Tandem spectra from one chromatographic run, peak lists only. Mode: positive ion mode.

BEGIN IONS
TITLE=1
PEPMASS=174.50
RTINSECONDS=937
73.065 27
105.069 22
117.064 22
135.044 38
135.087 26
149.022 61
151.116 29
158.153 100
161.096 22
163.039 24
END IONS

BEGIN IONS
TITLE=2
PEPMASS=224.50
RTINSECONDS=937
93.067 32
149.022 100
159.066 42
177.055 41
205.160 89
214.090 32
214.252 72
217.106 44
220.180 47
222.112 32
END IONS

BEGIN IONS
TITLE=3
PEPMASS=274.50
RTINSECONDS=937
57.069 5
81.069 5
95.084 4
133.098 6
149.021 100
150.025 12
205.084 7
256.299 37
257.299 7
261.223 4
END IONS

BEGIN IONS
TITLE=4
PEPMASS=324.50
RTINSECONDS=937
59.050 13
173.154 11
261.223 8
277.218 12
279.234 100
280.238 21
295.229 22
297.246 22
307.248 34
312.326 10
END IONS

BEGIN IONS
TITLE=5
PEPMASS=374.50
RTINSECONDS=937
85.029 16
149.024 13
302.190 13
351.189 32
353.207 100
354.211 34
355.207 17
358.293 39
370.294 67
371.298 25
END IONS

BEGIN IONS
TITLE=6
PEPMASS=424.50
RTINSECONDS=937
257.073 39
258.075 10
376.258 13
407.298 18
409.166 18
411.274 10
414.216 100
415.213 37
416.218 13
421.314 9
END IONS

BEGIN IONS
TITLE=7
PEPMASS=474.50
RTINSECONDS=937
104.105 10
184.072 45
341.017 9
429.300 18
450.296 13
464.280 16
467.133 13
468.307 100
469.312 33
470.310 10
END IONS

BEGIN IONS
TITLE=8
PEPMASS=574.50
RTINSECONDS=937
464.283 100
465.285 28
482.298 22
500.309 19
517.330 17
553.271 36
563.317 15
564.365 20
567.169 22
571.312 17
END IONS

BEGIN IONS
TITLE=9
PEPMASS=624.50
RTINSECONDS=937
337.234 46
355.073 77
356.073 28
603.334 30
610.184 100
611.185 97
612.187 51
613.328 47
616.459 64
617.456 35
END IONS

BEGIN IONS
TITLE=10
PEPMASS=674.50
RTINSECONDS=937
337.234 100
341.019 29
353.209 98
354.223 23
429.093 29
430.094 25
651.378 37
652.342 32
657.347 23
659.339 26
END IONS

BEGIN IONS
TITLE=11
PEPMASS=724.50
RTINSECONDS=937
184.072 79
595.371 81
701.391 75
703.574 84
706.405 70
708.403 79
711.400 75
715.379 91
719.392 100
722.426 69
END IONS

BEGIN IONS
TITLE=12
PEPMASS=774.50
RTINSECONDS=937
604.425 23
729.311 24
730.307 21
760.221 28
763.398 89
764.363 100
765.364 39
768.515 36
769.299 68
770.313 23
END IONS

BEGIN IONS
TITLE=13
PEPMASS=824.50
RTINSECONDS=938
490.284 48
506.258 55
805.401 40
806.580 100
812.515 68
815.328 40
818.461 97
819.437 80
820.460 44
822.451 48
END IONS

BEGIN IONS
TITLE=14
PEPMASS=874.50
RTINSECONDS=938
506.266 100
577.518 65
852.416 57
852.940 67
854.518 50
857.558 57
862.498 52
864.675 50
866.366 50
867.103 50
END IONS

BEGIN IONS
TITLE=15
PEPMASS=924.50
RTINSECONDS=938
416.215 61
506.265 61
694.388 71
702.326 62
900.604 56
901.519 60
902.590 56
920.491 55
921.492 63
922.025 100
END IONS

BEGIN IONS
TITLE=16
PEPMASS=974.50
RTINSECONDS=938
416.215 100
702.355 70
952.513 79
960.152 61
962.472 57
965.545 61
967.557 58
968.845 56
969.100 72
972.140 58
END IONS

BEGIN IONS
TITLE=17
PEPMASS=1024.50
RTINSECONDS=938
416.212 100
506.265 64
944.495 69
1006.678 78
1010.572 72
1011.962 63
1015.421 63
1017.311 63
1019.262 79
1019.519 72
END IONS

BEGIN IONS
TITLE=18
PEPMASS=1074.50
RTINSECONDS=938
416.214 100
703.349 62
1028.127 68
1053.005 59
1055.878 64
1062.880 94
1063.502 62
1064.368 62
1070.509 69
1071.746 59
END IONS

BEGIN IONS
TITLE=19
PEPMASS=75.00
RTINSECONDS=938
53.002 8
53.039 6
58.873 7
59.049 100
60.049 7
60.079 6
61.036 9
69.044 17
72.080 3
END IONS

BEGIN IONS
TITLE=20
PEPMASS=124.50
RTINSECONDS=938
58.066 48
59.049 29
59.073 24
65.039 15
72.082 11
73.065 21
108.081 12
118.087 100
121.033 18
122.099 17
END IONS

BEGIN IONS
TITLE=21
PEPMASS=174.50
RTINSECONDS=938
77.038 29
105.074 29
133.067 36
133.101 33
135.043 58
135.105 48
149.023 77
151.112 32
158.155 100
163.042 42
END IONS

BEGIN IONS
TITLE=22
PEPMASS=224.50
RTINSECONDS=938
91.055 35
93.070 35
149.022 100
159.064 40
165.055 28
204.093 32
205.159 92
214.253 81
219.173 30
220.180 30
END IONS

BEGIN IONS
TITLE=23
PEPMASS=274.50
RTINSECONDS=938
57.070 4
95.084 5
133.098 4
135.116 4
149.023 100
150.026 15
205.084 7
256.298 44
257.301 8
268.262 6
END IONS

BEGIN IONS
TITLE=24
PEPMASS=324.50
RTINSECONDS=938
59.050 10
173.154 11
277.216 12
279.234 100
280.238 26
295.227 19
297.244 15
307.251 32
312.324 13
314.344 12
END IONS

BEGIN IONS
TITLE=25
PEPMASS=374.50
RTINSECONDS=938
85.029 12
149.022 14
351.190 27
352.202 9
353.209 100
354.214 29
355.205 18
358.297 26
370.295 54
371.297 22
END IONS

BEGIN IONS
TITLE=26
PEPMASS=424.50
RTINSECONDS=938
257.070 45
376.261 18
407.295 32
409.162 19
409.276 16
414.215 100
414.319 10
415.214 37
416.217 19
421.237 12
END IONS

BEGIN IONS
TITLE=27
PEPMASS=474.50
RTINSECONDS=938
104.106 10
184.071 47
429.296 17
450.294 15
464.282 19
465.286 9
467.136 12
468.305 100
469.310 35
470.312 10
END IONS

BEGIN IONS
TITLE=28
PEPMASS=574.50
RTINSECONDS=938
311.262 14
464.285 100
465.290 34
482.293 18
517.331 16
553.284 24
556.270 13
564.363 15
567.165 21
569.315 14
END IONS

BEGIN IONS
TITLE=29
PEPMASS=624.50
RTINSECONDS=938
337.233 37
355.066 72
601.329 38
603.331 25
610.184 100
611.182 67
612.180 49
613.318 54
616.456 58
617.461 35
END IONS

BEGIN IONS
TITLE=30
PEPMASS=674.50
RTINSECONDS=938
337.231 100
353.205 47
558.210 37
651.372 95
652.329 49
654.379 62
657.311 58
659.309 95
661.351 45
663.398 51
END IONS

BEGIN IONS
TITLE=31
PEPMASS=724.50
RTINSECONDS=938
184.071 76
409.163 79
703.396 94
703.571 62
710.440 78
716.375 63
717.357 100
719.355 75
721.376 90
722.414 70
END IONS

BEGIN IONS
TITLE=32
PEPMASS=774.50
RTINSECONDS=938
604.440 41
729.304 44
751.440 28
759.231 38
761.402 38
763.387 96
764.358 100
765.376 51
769.313 74
770.304 28
END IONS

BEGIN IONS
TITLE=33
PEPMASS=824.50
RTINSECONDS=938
499.305 51
506.270 100
805.411 60
805.530 65
807.428 75
812.526 94
814.566 91
817.372 73
818.438 80
820.456 54
END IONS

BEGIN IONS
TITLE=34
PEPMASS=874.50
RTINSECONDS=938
506.278 85
850.776 76
854.880 68
856.560 84
857.488 100
857.574 82
858.487 73
859.466 87
861.424 74
866.500 74
END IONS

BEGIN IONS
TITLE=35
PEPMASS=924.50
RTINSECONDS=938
506.256 71
815.432 72
907.467 81
909.456 100
915.013 65
919.457 66
920.504 77
921.511 96
922.538 77
922.810 72
END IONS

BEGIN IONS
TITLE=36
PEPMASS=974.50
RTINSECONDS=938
416.212 74
506.255 61
956.044 54
959.375 58
963.418 58
964.543 51
964.701 54
966.556 100
969.255 51
970.107 60
END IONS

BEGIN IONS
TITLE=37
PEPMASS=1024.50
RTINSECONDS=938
416.219 83
1002.553 51
1009.566 100
1010.058 56
1011.450 51
1011.574 59
1013.568 58
1017.083 55
1019.546 85
1020.551 61
END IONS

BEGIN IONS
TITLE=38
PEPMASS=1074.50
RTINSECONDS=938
416.217 100
702.355 71
1051.593 42
1053.592 46
1054.622 43
1055.413 57
1057.435 46
1058.486 55
1070.601 58
1072.696 51
END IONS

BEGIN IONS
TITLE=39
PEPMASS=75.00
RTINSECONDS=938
53.003 18
53.040 5
56.050 4
59.050 100
60.049 8
60.080 6
61.028 6
69.046 31
70.066 4
72.080 8
END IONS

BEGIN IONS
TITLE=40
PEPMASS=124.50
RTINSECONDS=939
58.064 62
59.050 33
59.071 14
65.038 23
72.080 17
73.064 22
77.037 13
118.087 100
121.029 22
122.094 15
END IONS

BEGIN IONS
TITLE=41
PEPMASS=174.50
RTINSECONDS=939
73.065 28
93.065 24
107.048 24
135.045 47
135.102 33
149.023 62
152.144 25
158.154 100
161.102 27
163.038 32
END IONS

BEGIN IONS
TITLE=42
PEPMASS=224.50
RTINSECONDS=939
91.053 24
93.068 29
121.064 27
149.024 100
165.055 36
175.146 23
205.157 78
214.253 74
217.108 29
220.190 32
END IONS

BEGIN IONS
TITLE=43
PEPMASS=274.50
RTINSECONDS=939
57.069 4
81.068 4
149.022 100
150.025 11
201.046 4
205.084 8
239.146 4
256.298 37
257.302 6
268.260 5
END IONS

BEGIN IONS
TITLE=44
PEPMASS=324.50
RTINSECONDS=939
59.049 14
173.149 12
277.214 11
279.231 100
280.236 26
295.227 27
297.244 15
307.249 34
312.321 15
314.342 13
END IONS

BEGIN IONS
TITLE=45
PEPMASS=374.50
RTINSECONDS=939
85.028 17
149.022 13
302.183 11
351.192 27
353.208 100
354.213 32
355.207 18
358.293 36
370.295 90
371.297 28
END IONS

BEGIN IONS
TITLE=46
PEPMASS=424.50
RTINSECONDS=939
257.071 46
376.257 14
407.303 33
409.165 21
414.216 100
415.220 34
416.211 15
417.269 13
421.240 18
421.317 14
END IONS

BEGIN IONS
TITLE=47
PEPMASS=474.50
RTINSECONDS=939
104.106 12
184.074 49
341.019 11
429.302 16
450.296 16
464.283 17
465.284 9
467.135 11
468.309 100
469.314 35
END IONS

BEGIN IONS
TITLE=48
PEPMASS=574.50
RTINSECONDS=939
464.284 100
465.288 32
482.291 26
517.326 14
553.275 24
557.273 17
564.360 13
565.264 13
567.166 15
569.198 16
END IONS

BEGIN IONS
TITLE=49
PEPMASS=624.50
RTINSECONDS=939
221.087 19
281.053 17
337.237 31
355.070 55
356.074 20
610.180 100
611.190 42
612.181 53
613.322 22
616.460 40
END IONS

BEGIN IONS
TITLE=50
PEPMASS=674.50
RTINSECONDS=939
337.237 36
353.210 36
429.089 38
651.366 47
655.339 30
657.307 34
659.316 100
660.318 45
665.410 35
671.336 31
END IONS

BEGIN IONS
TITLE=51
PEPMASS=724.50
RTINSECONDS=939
595.377 76
701.309 56
703.424 84
703.580 67
709.437 64
711.395 86
717.357 66
719.344 55
721.417 58
722.443 100
END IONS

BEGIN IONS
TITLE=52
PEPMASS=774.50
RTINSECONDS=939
729.316 42
758.224 28
762.285 26
763.398 94
764.364 100
765.350 20
765.401 34
768.494 28
769.299 59
770.319 31
END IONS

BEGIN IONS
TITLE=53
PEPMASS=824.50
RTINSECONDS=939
490.284 67
506.264 98
803.490 60
804.405 58
806.597 83
809.987 56
812.528 77
813.527 61
818.409 100
820.406 58
END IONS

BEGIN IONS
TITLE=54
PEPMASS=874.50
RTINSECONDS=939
506.261 92
577.516 81
851.796 100
852.784 93
853.452 80
858.374 93
858.592 80
861.469 99
861.620 96
868.192 74
END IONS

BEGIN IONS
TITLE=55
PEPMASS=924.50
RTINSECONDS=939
416.208 72
506.254 77
900.568 100
910.250 66
910.644 60
911.505 58
915.360 58
918.438 60
919.474 65
921.516 92
END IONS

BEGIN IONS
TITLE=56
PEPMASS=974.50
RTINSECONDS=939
416.219 79
702.340 49
955.463 51
956.557 64
957.372 55
963.529 48
964.557 54
965.525 100
969.119 51
969.585 49
END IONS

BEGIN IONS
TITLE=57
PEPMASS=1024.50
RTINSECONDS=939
416.215 100
703.352 57
1006.553 61
1007.462 62
1007.590 64
1009.604 53
1010.589 68
1011.592 84
1016.384 63
1018.001 57
END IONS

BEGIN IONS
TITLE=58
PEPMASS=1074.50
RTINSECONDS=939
416.214 83
506.268 55
702.349 89
1053.595 58
1055.584 53
1056.890 55
1057.618 65
1065.067 72
1065.538 100
1071.633 82
END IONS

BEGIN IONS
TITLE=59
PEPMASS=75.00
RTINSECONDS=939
53.002 9
53.040 7
58.062 6
59.048 100
60.050 6
60.080 6
61.033 14
69.044 14
70.065 10
73.061 6
END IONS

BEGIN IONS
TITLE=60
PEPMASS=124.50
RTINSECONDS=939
58.065 55
59.049 29
59.072 17
65.038 22
77.038 13
79.055 16
93.058 16
118.085 100
119.089 17
121.027 18
END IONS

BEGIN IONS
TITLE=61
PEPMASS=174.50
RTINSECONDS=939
73.065 32
91.055 27
105.070 31
107.048 23
133.067 28
135.044 36
149.024 55
158.153 100
162.116 25
163.041 25
END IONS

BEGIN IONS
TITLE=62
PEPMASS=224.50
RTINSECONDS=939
149.021 93
159.064 34
165.055 25
193.154 22
205.158 100
209.150 21
214.251 83
217.105 28
220.183 31
222.111 22
END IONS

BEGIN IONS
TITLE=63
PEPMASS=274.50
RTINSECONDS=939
57.069 4
81.069 4
121.028 4
149.023 100
150.027 11
205.087 5
256.301 29
257.303 7
261.222 4
268.264 6
END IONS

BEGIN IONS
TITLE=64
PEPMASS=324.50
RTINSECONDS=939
59.049 15
173.150 10
277.214 18
279.230 100
280.234 29
295.226 29
297.239 19
307.245 34
312.323 19
314.338 10
END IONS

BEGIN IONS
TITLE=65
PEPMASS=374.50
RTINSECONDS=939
85.027 23
149.021 13
302.182 8
351.192 24
353.208 89
354.213 29
355.212 12
358.294 21
370.295 100
371.299 27
END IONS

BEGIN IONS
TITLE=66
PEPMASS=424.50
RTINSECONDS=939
119.085 15
157.122 15
257.072 46
376.259 15
407.298 45
409.165 28
409.270 15
414.217 100
415.220 43
416.216 20
END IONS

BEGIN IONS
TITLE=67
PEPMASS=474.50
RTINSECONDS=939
104.107 11
184.074 45
445.118 12
450.298 14
453.166 12
464.280 21
465.280 11
468.308 100
469.313 32
470.307 11
END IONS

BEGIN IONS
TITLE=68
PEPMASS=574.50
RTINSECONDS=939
464.283 100
465.285 40
482.296 22
517.335 15
551.267 14
555.241 14
559.296 19
565.270 15
567.165 13
569.295 13
END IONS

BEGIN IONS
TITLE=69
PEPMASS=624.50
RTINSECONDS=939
355.069 62
599.442 27
601.323 36
610.185 100
611.204 50
612.186 48
613.321 73
616.455 73
617.455 30
621.351 32
END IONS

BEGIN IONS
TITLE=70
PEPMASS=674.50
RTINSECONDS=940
337.232 27
353.210 28
651.368 42
652.341 46
652.435 26
659.317 100
660.323 61
661.325 39
664.163 35
671.347 25
END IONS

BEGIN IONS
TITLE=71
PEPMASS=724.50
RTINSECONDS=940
353.207 46
409.164 55
425.137 51
701.367 67
703.407 60
703.569 100
713.318 63
714.429 47
721.412 46
722.418 46
END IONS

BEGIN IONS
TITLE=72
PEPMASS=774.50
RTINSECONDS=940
729.317 46
756.519 32
758.225 42
758.389 33
763.401 91
764.365 100
765.400 37
769.301 70
770.305 44
771.428 36
END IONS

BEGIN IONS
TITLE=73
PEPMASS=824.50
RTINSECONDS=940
506.258 59
802.426 60
805.423 50
806.565 63
808.487 49
809.400 59
811.403 53
815.383 50
818.416 100
819.414 54
END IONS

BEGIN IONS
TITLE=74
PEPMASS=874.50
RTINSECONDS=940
506.263 62
852.398 53
853.988 50
854.523 65
856.564 64
856.991 80
858.543 47
862.712 50
871.657 74
872.019 100
END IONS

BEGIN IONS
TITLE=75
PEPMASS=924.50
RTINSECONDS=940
506.269 54
696.369 63
906.538 74
907.442 80
909.305 67
910.640 66
918.606 49
920.830 51
921.517 100
922.524 58
END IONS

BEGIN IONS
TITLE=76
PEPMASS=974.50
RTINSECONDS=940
506.272 80
702.342 85
952.460 80
963.992 96
965.501 81
966.307 83
967.554 100
969.640 78
971.013 76
971.754 84
END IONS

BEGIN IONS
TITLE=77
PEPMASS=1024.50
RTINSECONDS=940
416.211 100
702.342 61
740.283 62
1002.513 70
1009.583 96
1009.986 64
1010.556 67
1013.599 66
1018.488 62
1019.855 75
END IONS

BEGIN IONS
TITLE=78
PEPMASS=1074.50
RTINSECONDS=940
416.212 100
506.262 49
1051.597 42
1051.857 53
1053.590 75
1055.525 44
1058.498 44
1062.171 48
1066.058 56
1067.507 51
END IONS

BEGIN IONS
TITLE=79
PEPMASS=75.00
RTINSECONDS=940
53.002 11
53.037 6
56.047 12
59.048 100
60.046 11
60.078 5
61.029 7
69.044 18
70.064 5
72.079 5
END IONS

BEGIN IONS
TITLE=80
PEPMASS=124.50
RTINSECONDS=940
58.064 38
59.048 23
59.072 9
72.080 12
73.064 21
108.075 14
109.075 12
114.090 10
118.085 100
122.095 15
END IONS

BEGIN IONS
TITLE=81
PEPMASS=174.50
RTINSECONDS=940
73.065 25
91.053 32
107.078 27
133.066 24
135.045 55
149.024 90
158.156 100
162.120 25
163.126 24
170.097 34
END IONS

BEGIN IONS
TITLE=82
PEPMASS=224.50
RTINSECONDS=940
77.038 30
149.022 91
149.133 25
165.054 36
177.127 29
205.158 100
209.151 25
214.252 59
219.174 28
220.181 37
END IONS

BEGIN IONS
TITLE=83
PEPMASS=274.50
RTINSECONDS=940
57.070 4
95.084 6
121.030 4
149.023 100
150.026 14
205.086 6
256.230 5
256.299 28
257.303 8
268.261 4
END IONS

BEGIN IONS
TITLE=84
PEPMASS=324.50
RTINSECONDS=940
59.049 10
261.220 10
277.215 14
279.232 100
280.235 23
295.226 31
297.243 21
307.248 32
312.325 14
314.339 14
END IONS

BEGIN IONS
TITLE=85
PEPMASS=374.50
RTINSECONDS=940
85.027 17
149.022 9
351.188 16
353.206 55
354.210 16
355.206 8
358.292 11
370.293 100
371.297 30
372.300 7
END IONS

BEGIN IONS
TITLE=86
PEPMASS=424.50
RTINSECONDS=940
119.084 49
135.080 22
257.073 58
376.262 24
407.302 73
409.170 39
409.274 23
414.215 100
415.212 87
416.212 30
END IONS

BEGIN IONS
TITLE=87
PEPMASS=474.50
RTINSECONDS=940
104.107 13
184.073 47
429.298 10
450.299 14
453.165 21
464.283 27
465.286 12
467.138 11
468.307 100
469.310 36
END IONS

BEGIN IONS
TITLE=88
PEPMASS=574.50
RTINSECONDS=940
464.281 100
465.286 29
482.290 20
500.299 14
517.331 11
553.283 15
554.270 10
556.415 11
557.302 10
559.294 15
END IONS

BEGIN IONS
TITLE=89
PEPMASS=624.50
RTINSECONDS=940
337.233 34
355.070 61
601.319 35
610.183 100
611.191 49
612.181 46
613.334 42
616.179 27
616.469 62
617.456 26
END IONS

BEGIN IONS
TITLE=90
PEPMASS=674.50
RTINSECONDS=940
337.234 54
429.086 44
443.314 31
651.393 34
652.361 47
653.317 45
657.335 40
659.320 100
660.311 58
661.344 69
END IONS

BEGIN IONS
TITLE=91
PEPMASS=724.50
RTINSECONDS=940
184.075 44
425.137 41
703.395 61
703.579 60
706.382 53
708.408 87
710.421 61
715.376 53
717.355 44
722.430 100
END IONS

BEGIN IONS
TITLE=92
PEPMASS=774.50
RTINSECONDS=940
729.313 46
756.459 33
758.211 40
759.215 46
763.394 100
764.377 77
765.383 45
767.375 38
769.304 53
770.306 41
END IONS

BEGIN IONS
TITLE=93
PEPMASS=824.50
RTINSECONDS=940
506.268 60
801.401 84
803.399 64
804.333 50
806.565 71
807.573 55
812.411 61
812.532 52
815.403 51
818.432 100
END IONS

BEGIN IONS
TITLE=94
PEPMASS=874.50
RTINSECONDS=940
506.265 100
855.562 77
856.572 100
857.300 60
857.577 67
859.551 72
860.556 56
861.449 61
861.559 65
867.610 70
END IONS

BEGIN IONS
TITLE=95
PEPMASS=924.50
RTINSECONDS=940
416.217 91
901.399 60
906.063 61
906.488 81
908.471 81
914.448 77
919.490 69
920.525 61
921.510 100
922.501 82
END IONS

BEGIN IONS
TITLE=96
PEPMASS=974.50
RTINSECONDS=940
416.219 89
506.262 61
944.481 63
954.148 59
954.319 91
962.559 65
968.566 60
969.482 100
969.574 64
971.062 75
END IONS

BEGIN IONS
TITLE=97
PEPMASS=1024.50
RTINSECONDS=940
416.218 100
1007.566 68
1009.570 77
1010.488 95
1011.054 63
1013.586 85
1015.383 64
1018.482 61
1018.740 61
1022.564 88
END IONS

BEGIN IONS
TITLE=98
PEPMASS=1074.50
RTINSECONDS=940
416.208 82
1052.721 66
1053.570 100
1054.422 52
1061.269 69
1062.469 62
1068.688 49
1069.369 52
1069.649 48
1071.505 58
END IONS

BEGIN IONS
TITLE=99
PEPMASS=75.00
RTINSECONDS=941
51.023 6
53.004 8
53.039 11
57.034 5
58.066 5
59.049 100
60.049 16
61.030 24
69.044 29
70.065 6
END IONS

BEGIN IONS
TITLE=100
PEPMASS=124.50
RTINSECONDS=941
58.064 69
59.049 39
59.074 15
65.037 28
73.063 14
77.036 17
93.056 22
115.062 16
118.085 100
121.028 18
END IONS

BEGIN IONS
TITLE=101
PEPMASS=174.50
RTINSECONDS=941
73.065 23
105.069 20
107.051 22
117.067 23
135.044 42
149.022 100
152.142 21
158.154 83
163.041 20
163.121 28
END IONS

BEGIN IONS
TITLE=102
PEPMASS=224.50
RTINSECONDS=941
91.055 27
93.071 23
95.085 21
129.071 21
149.024 69
159.066 47
165.057 23
205.160 100
214.254 54
220.185 32
END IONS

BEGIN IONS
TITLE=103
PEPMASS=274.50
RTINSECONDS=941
57.069 5
95.085 5
133.101 5
149.023 100
150.027 10
201.046 4
205.084 8
256.300 31
257.304 6
261.223 7
END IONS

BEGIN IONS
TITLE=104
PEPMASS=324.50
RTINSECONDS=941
173.151 11
261.223 8
277.217 19
279.233 100
280.237 26
295.228 40
297.240 20
307.249 23
312.330 16
314.344 11
END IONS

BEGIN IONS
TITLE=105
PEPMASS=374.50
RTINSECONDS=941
85.029 22
149.025 9
311.222 8
351.193 14
353.211 45
354.214 15
355.208 9
358.297 11
370.297 100
371.301 33
END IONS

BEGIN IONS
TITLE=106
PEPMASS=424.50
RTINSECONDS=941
119.084 80
135.079 31
157.122 15
257.071 43
407.299 48
408.314 13
409.175 21
414.211 40
415.210 100
416.213 43
END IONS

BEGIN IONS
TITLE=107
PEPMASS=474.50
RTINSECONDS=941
104.108 11
184.073 44
341.017 8
429.295 11
450.301 11
453.169 38
454.171 12
464.282 19
468.309 100
469.312 31
END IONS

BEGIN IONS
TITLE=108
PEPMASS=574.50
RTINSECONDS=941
464.286 100
465.287 33
482.294 23
500.308 16
553.282 21
556.417 13
567.164 12
569.296 13
571.297 19
572.329 12
END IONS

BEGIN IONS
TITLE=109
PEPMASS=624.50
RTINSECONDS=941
337.233 69
355.071 100
356.073 46
520.249 47
610.184 97
611.184 55
612.179 57
613.330 55
616.465 53
617.469 50
END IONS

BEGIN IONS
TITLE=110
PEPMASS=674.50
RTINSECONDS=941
337.236 23
341.015 22
429.091 26
443.315 26
652.338 22
653.310 26
657.353 26
659.326 100
660.335 31
661.321 32
END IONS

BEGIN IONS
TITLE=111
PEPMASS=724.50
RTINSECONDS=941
184.072 62
409.166 57
595.392 78
701.375 100
706.364 53
708.404 77
710.341 61
710.426 63
711.459 77
721.377 57
END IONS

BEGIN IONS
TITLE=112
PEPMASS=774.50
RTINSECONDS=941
453.165 26
729.308 30
730.319 27
757.383 27
758.217 31
763.391 85
764.371 100
765.375 51
768.496 34
769.304 76
END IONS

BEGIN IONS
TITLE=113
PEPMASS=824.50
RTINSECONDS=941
506.268 56
803.416 42
803.657 40
807.595 38
812.534 59
815.400 43
816.561 40
817.404 44
818.424 100
821.426 33
END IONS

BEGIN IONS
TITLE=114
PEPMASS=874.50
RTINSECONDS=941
506.271 58
854.407 55
856.578 100
857.329 53
859.419 53
862.446 75
863.492 81
866.507 70
867.308 53
871.498 93
END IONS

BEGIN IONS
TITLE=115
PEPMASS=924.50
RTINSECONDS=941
506.263 34
908.272 35
908.505 36
909.247 36
909.454 43
917.540 34
919.495 35
920.321 35
920.742 34
921.513 100
END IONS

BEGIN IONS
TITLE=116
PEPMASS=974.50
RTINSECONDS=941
951.489 59
953.505 55
958.544 74
961.357 59
964.534 54
965.540 91
966.535 74
970.403 54
971.372 100
972.378 55
END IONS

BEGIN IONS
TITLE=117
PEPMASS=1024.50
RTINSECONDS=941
416.214 82
702.347 94
1007.527 52
1009.572 59
1010.567 100
1011.546 55
1013.606 65
1016.631 51
1020.631 51
1021.620 58
END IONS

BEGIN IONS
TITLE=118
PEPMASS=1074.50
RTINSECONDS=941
416.220 97
1053.563 79
1056.707 72
1061.643 90
1062.219 100
1063.518 68
1064.384 75
1067.005 77
1067.489 68
1071.822 82
END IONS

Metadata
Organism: Homo sapiens
MS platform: TripleTOF 5600+
Material: serum
Method: SWATH positive mode
Clinical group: NASH with hepatocellular carcinoma
Dataset: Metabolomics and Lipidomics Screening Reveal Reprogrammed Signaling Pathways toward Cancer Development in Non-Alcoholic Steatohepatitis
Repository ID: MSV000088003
